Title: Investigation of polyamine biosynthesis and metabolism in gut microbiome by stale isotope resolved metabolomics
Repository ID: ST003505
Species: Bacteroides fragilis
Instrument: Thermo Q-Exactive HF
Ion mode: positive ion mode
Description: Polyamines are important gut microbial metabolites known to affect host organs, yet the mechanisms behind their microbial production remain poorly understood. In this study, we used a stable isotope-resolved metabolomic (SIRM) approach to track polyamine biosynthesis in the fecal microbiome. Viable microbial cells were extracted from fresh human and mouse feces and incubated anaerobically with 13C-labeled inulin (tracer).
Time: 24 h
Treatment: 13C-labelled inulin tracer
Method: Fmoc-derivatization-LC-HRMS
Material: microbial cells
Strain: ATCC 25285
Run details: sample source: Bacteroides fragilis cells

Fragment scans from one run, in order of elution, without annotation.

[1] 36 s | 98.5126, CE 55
(56.943,622)
(56.966,552)
(57.936,322)
(60.998,120)
(68.953,665)
(70.066,384)
(72.938,999)
(86.944,95)
(87.005,462)
(88.005,224)
(90.948,189)
(96.010,111)
(97.010,237)

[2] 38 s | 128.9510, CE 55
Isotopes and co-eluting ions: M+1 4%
(55.935,44)
(60.987,33)
(78.998,196)
(97.008,999)
(102.014,33)
(120.024,258)
(124.019,23)
(128.951,27)

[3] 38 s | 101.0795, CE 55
(58.030,195)
(60.987,100)
(69.034,98)
(78.998,339)
(82.066,28)
(97.008,999)
(98.061,33)
(101.080,321)

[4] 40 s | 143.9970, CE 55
(56.041,215)
(56.954,221)
(62.930,676)
(84.960,517)
(97.008,999)
(101.967,220)
(116.972,471)
(120.024,529)
(121.967,855)
(138.034,412)

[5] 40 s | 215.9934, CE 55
(84.960,261)
(97.008,289)
(138.995,312)
(155.900,124)
(160.055,127)
(164.983,190)
(176.938,122)
(176.946,230)
(178.066,329)
(182.994,137)
(188.050,157)
(192.978,999)
(194.956,143)
(204.941,165)
(206.781,139)
(206.791,118)
(210.989,198)
(215.994,165)

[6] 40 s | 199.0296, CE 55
(55.055,33)
(70.066,25)
(74.097,69)
(78.998,45)
(84.961,34)
(97.008,154)
(100.076,33)
(106.993,44)
(115.055,50)
(125.003,87)
(153.066,48)
(154.073,86)
(156.975,98)
(174.985,999)
(175.985,143)
(176.013,70)
(176.982,46)
(179.991,29)

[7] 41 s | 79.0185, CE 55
(53.039,45)
(55.935,27)
(56.966,999)
(58.505,60)
(60.987,157)
(63.999,32)
(65.081,25)
(67.511,167)
(67.716,22)
(67.765,23)
(70.013,23)
(70.697,23)
(72.938,312)
(73.563,21)
(76.516,198)
(76.825,28)
(79.019,49)
(79.022,69)

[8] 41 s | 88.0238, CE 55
(70.066,999)
(71.014,792)

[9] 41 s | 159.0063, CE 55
(55.935,275)
(71.930,31)
(72.938,142)
(78.998,289)
(90.948,72)
(97.008,999)
(103.055,47)
(106.992,318)
(107.951,40)
(113.964,63)
(120.024,95)
(125.003,459)
(128.951,115)
(130.008,43)
(131.049,26)
(135.946,42)
(146.961,37)
(148.019,42)

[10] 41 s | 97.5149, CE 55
(55.935,999)
(56.943,428)
(56.966,290)
(65.891,44)
(65.972,39)
(67.953,62)
(68.953,254)
(69.034,39)
(70.066,134)
(72.938,413)
(78.998,57)
(79.055,38)
(80.967,39)
(87.005,298)
(90.948,93)

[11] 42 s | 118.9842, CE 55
(55.935,34)
(58.066,999)
(59.074,950)
(59.931,36)
(60.077,51)
(68.953,48)
(72.938,71)
(76.934,233)
(77.934,35)
(78.931,48)
(78.998,71)
(90.948,51)
(91.055,855)
(94.944,181)
(95.050,29)
(97.008,493)
(102.013,32)
(113.964,29)

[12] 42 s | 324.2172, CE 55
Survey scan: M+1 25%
(84.960,454)
(178.078,597)
(179.086,999)
(194.207,454)
(197.204,481)
(207.144,850)
(261.902,509)
(304.871,906)

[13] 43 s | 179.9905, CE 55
(152.062,469)
(153.070,999)
(156.974,47)
(169.065,46)
(174.985,520)
(178.078,412)

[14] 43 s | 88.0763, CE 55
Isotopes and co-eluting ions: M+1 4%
(67.953,9)
(88.076,999)

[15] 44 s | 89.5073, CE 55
(55.935,67)
(56.966,57)
(57.936,21)
(60.958,53)
(67.953,45)
(68.953,999)
(71.930,89)
(71.941,21)
(72.045,77)
(72.938,431)
(74.998,24)
(77.999,78)
(84.004,34)
(87.005,738)
(88.005,59)

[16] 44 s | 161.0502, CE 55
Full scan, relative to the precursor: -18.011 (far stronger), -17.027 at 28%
(55.935,59)
(72.938,59)
(78.998,80)
(84.960,101)
(97.008,300)
(104.058,50)
(105.070,87)
(113.964,57)
(114.971,99)
(115.970,61)
(116.972,90)
(120.024,122)
(125.003,50)
(133.065,57)
(137.987,49)
(138.034,999)
(146.031,117)
(161.050,110)

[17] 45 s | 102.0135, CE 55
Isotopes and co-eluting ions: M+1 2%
(60.987,103)
(78.998,303)
(97.008,999)

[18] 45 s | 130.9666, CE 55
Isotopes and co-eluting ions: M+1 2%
(60.987,77)
(71.930,259)
(72.938,114)
(78.998,269)
(88.113,44)
(89.940,131)
(90.904,23)
(90.948,27)
(97.008,999)
(102.013,22)
(107.951,180)
(120.024,210)
(125.003,22)
(125.961,144)
(130.967,88)

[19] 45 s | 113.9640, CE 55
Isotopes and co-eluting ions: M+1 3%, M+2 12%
(71.941,25)
(72.938,999)
(90.948,325)
(108.959,32)
(113.964,128)

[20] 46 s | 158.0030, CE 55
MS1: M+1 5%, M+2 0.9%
(55.935,70)
(58.066,27)
(60.987,40)
(72.938,37)
(78.998,388)
(90.948,21)
(97.008,999)
(106.992,410)
(120.024,75)
(125.003,607)
(128.951,41)
(130.008,37)
(148.019,40)

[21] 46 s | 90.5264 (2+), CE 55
(56.966,90)
(65.039,61)
(68.953,238)
(71.930,110)
(72.938,311)
(87.005,346)
(88.005,110)
(96.010,49)
(97.010,66)
(98.513,116)
(108.959,80)
(113.964,999)
(115.965,285)
(116.972,94)
(117.960,48)
(131.975,351)
(133.975,51)
(154.990,123)

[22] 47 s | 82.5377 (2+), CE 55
(55.055,389)
(56.050,95)
(56.966,234)
(58.999,39)
(62.025,61)
(63.022,42)
(67.042,42)
(67.511,36)
(71.030,999)
(71.530,73)
(72.029,112)
(76.516,48)
(80.035,271)
(80.058,62)
(82.538,240)
(91.543,36)
(100.025,191)
(118.035,46)

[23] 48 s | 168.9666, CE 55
(63.001,310)
(70.066,595)
(77.077,337)
(81.071,516)
(90.977,568)
(93.057,332)
(95.086,512)
(105.963,999)
(109.065,397)
(116.967,779)
(126.956,298)
(128.951,497)
(139.983,415)

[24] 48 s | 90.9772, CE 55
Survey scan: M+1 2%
(56.966,992)
(61.015,592)
(61.034,586)
(61.048,502)
(62.983,577)
(65.039,999)
(65.893,607)
(72.938,727)
(73.057,440)
(86.082,511)
(88.005,679)

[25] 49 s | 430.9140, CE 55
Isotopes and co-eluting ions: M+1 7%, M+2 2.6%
(90.977,999)
(158.964,76)
(304.869,23)

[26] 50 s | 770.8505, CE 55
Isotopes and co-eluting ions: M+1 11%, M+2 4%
(90.977,999)
(158.964,436)
(226.952,115)
(304.872,22)

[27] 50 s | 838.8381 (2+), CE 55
(158.964,999)
(226.952,686)

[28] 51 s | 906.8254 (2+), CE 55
(158.964,999)
(226.952,793)

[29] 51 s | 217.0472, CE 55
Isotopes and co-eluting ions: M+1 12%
(62.892,180)
(80.948,274)
(105.034,391)
(138.995,999)
(168.957,164)
(193.999,299)
(212.806,148)

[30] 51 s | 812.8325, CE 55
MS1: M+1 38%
(64.978,472)
(66.923,26)
(89.936,28)
(90.977,999)
(106.951,101)
(132.987,39)
(158.964,437)
(174.939,51)
(193.991,27)
(200.952,114)
(226.952,286)
(242.925,47)
(250.724,30)
(304.864,136)
(304.886,75)
(353.024,34)
(670.029,36)
(774.914,29)

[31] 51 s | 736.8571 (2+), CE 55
(158.964,999)
(159.968,22)
(226.952,739)

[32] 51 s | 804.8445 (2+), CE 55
(158.964,999)
(159.968,21)
(226.952,810)

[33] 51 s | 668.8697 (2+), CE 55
(158.964,999)
(159.968,22)
(226.952,633)
(304.860,28)
(304.882,40)

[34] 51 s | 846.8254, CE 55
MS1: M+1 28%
(90.977,999)
(101.857,24)
(106.951,91)
(158.964,610)
(174.938,52)
(205.142,60)
(226.952,330)
(227.994,23)
(237.254,24)
(242.926,61)
(250.881,24)
(304.866,49)
(304.885,40)
(321.311,25)
(455.039,24)
(466.334,27)
(489.904,25)
(623.058,30)

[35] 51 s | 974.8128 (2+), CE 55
(158.964,979)
(226.952,999)
(362.927,32)

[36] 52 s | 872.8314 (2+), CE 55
(158.964,848)
(226.952,999)
(227.955,26)
(362.927,35)

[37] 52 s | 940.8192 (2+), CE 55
(158.964,754)
(226.952,999)
(227.955,25)
(362.926,52)

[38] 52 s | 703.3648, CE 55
(90.977,999)
(158.964,327)
(226.952,61)

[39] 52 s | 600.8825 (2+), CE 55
(88.479,20)
(90.977,999)
(112.943,21)
(133.494,20)
(158.964,659)
(159.968,25)
(199.109,22)
(207.903,44)
(226.952,304)
(304.875,29)
(439.907,21)
(533.455,21)
(1128.633,24)

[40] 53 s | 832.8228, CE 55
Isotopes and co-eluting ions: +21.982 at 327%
(71.074,31)
(90.977,999)
(96.990,30)
(158.964,138)
(161.193,30)
(190.853,33)
(208.148,50)
(220.935,498)
(226.951,65)
(288.922,65)
(304.873,40)
(402.913,31)
(410.390,31)
(431.140,30)
(458.081,33)
(587.155,34)
(732.801,34)
(780.057,35)

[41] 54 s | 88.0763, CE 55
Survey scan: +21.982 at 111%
(56.081,9)
(64.061,8)
(70.037,10)
(70.066,17)
(71.099,10)
(74.094,8)
(88.076,999)

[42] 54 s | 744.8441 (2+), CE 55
(106.951,123)
(132.987,22)
(134.019,33)
(158.964,999)
(174.938,138)
(200.952,278)
(226.952,771)
(242.926,158)

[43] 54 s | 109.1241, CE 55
(61.076,52)
(61.078,10)
(62.084,14)
(62.088,15)
(63.092,436)
(82.066,21)
(88.101,9)
(92.968,9)
(109.124,999)

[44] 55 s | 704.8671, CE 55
(90.977,999)
(91.981,62)
(92.982,57)
(158.964,303)
(159.968,35)
(159.998,21)
(160.969,31)
(162.050,27)
(226.952,42)

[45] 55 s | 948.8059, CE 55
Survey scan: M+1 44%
(90.977,999)
(106.951,117)
(158.964,667)
(174.938,66)
(200.952,115)
(226.952,593)
(242.926,101)

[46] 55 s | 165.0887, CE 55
(56.976,109)
(77.910,121)
(78.895,112)
(80.031,119)
(90.903,123)
(96.947,124)
(146.071,999)
(147.075,123)

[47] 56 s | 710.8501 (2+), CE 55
(106.951,159)
(107.043,21)
(158.964,999)
(159.968,22)
(159.998,46)
(174.938,133)
(211.858,22)
(226.952,805)
(242.926,167)
(258.979,35)
(340.961,21)
(445.209,22)
(509.155,23)
(546.345,21)
(569.145,23)
(1016.135,21)
(1038.949,23)
(1043.938,23)

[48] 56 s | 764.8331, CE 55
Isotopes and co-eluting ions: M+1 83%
(60.902,30)
(60.957,33)
(60.961,29)
(60.985,41)
(90.977,999)
(148.035,53)
(158.964,137)
(159.999,87)
(211.852,40)
(211.865,34)
(220.935,393)
(226.952,44)
(258.979,46)
(283.990,29)
(288.923,41)
(317.972,32)
(360.300,31)
(522.400,36)

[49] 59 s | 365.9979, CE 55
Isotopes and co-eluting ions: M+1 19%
(159.998,999)
(161.002,105)

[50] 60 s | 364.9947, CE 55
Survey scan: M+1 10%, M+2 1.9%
(159.998,999)
(161.002,22)

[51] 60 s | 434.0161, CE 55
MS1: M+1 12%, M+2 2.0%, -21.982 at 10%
(159.998,999)
(161.002,32)

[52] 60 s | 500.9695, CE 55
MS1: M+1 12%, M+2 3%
(159.998,999)
(161.002,36)

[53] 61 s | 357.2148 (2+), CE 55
(58.066,256)
(81.071,908)
(84.081,901)
(87.045,149)
(95.086,127)
(99.045,999)
(101.024,110)
(102.092,607)
(114.566,460)
(115.039,507)
(123.117,779)
(126.055,116)
(143.094,474)
(145.050,930)
(159.065,921)
(159.998,620)
(202.108,996)
(216.123,693)

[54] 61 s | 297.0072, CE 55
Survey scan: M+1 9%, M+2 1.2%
(159.998,999)
(161.002,39)

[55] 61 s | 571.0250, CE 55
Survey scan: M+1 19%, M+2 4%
(159.998,999)
(161.002,33)

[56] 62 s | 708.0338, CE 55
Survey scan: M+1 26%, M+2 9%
(159.998,999)
(161.002,41)

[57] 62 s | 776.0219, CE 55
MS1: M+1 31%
(159.998,999)
(161.002,33)

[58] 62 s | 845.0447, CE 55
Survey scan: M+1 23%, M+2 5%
(159.998,999)
(161.002,31)

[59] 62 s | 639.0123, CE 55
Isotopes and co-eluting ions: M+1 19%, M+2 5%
(159.998,999)
(161.002,38)

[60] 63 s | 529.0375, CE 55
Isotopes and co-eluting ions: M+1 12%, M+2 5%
(70.066,59)
(159.998,999)
(273.030,31)
(295.012,36)
(392.028,77)

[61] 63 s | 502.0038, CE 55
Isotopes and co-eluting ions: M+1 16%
(159.998,999)
(161.002,37)

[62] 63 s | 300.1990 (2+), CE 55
(57.071,153)
(58.066,295)
(81.071,725)
(84.081,584)
(85.066,198)
(86.097,311)
(99.045,542)
(102.092,999)
(110.072,169)
(114.566,281)
(115.039,249)
(120.058,138)
(123.117,729)
(143.094,280)
(145.050,712)
(159.065,350)
(202.108,831)
(216.123,295)

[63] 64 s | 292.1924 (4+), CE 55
(81.071,471)
(84.081,390)
(85.065,98)
(95.086,78)
(99.045,254)
(101.024,87)
(102.092,512)
(114.566,207)
(123.117,613)
(126.055,78)
(143.094,264)
(145.050,646)
(159.066,173)
(202.108,999)
(204.148,90)
(216.123,274)
(227.140,127)
(324.217,83)

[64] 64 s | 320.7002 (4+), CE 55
(99.045,426)
(102.092,272)
(114.566,215)
(115.039,147)
(120.058,217)
(123.117,723)
(126.055,112)
(143.094,410)
(145.050,824)
(159.065,363)
(174.039,107)
(179.086,156)
(202.108,999)
(212.017,204)
(216.123,554)
(227.139,106)
(233.129,180)
(261.124,346)

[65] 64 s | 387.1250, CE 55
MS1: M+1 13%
(70.066,53)
(72.082,22)
(81.071,34)
(84.081,47)
(86.097,22)
(99.045,34)
(123.117,29)
(130.086,27)
(145.050,45)
(159.998,999)
(161.002,34)
(202.108,23)
(249.061,30)
(304.874,24)

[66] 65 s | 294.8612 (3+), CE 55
(81.071,682)
(84.081,521)
(85.066,139)
(95.086,131)
(99.045,391)
(102.092,858)
(114.566,264)
(115.039,145)
(123.117,635)
(126.055,104)
(136.062,198)
(136.076,226)
(143.094,290)
(145.050,741)
(159.065,271)
(159.998,612)
(202.108,999)
(216.123,279)

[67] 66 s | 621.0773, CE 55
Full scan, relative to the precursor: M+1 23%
(70.066,22)
(159.998,999)
(210.051,24)

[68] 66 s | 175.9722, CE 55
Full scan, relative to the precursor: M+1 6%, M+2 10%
(70.951,252)
(78.998,556)
(88.905,274)
(91.055,341)
(97.008,999)
(116.099,280)
(119.074,315)
(128.108,691)
(130.066,939)
(139.018,312)
(148.087,306)
(158.060,373)
(175.973,276)

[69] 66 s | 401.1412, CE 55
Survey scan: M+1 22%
(70.066,71)
(72.082,39)
(81.071,38)
(84.081,37)
(86.097,44)
(99.045,30)
(110.072,21)
(145.050,35)
(159.998,999)
(161.002,21)
(176.014,21)
(179.086,21)
(202.108,24)
(269.087,29)

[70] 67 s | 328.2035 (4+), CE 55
(99.045,393)
(102.092,390)
(114.566,256)
(116.071,524)
(120.081,109)
(123.117,600)
(136.076,154)
(143.094,251)
(145.050,923)
(159.065,174)
(159.998,198)
(185.165,170)
(202.108,999)
(215.139,131)
(216.123,215)
(227.139,120)
(229.155,129)
(246.134,135)

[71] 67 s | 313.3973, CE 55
(114.566,209)
(115.039,112)
(120.081,129)
(123.117,602)
(126.055,113)
(130.087,285)
(143.094,306)
(145.050,616)
(156.102,77)
(159.065,270)
(159.998,549)
(175.972,353)
(184.134,67)
(202.108,999)
(203.111,71)
(216.123,525)
(227.140,85)
(228.124,79)

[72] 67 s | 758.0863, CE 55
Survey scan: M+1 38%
(70.066,24)
(159.998,999)
(161.002,21)
(210.050,21)

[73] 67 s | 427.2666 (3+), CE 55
(99.045,116)
(102.092,88)
(114.566,46)
(115.039,57)
(116.071,44)
(120.081,81)
(123.117,180)
(128.107,51)
(136.076,107)
(143.094,74)
(145.050,242)
(159.065,143)
(159.998,999)
(184.133,41)
(202.107,298)
(216.123,145)
(290.990,46)
(309.001,40)

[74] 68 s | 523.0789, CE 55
(70.066,63)
(84.081,26)
(120.081,21)
(159.998,999)
(249.061,91)
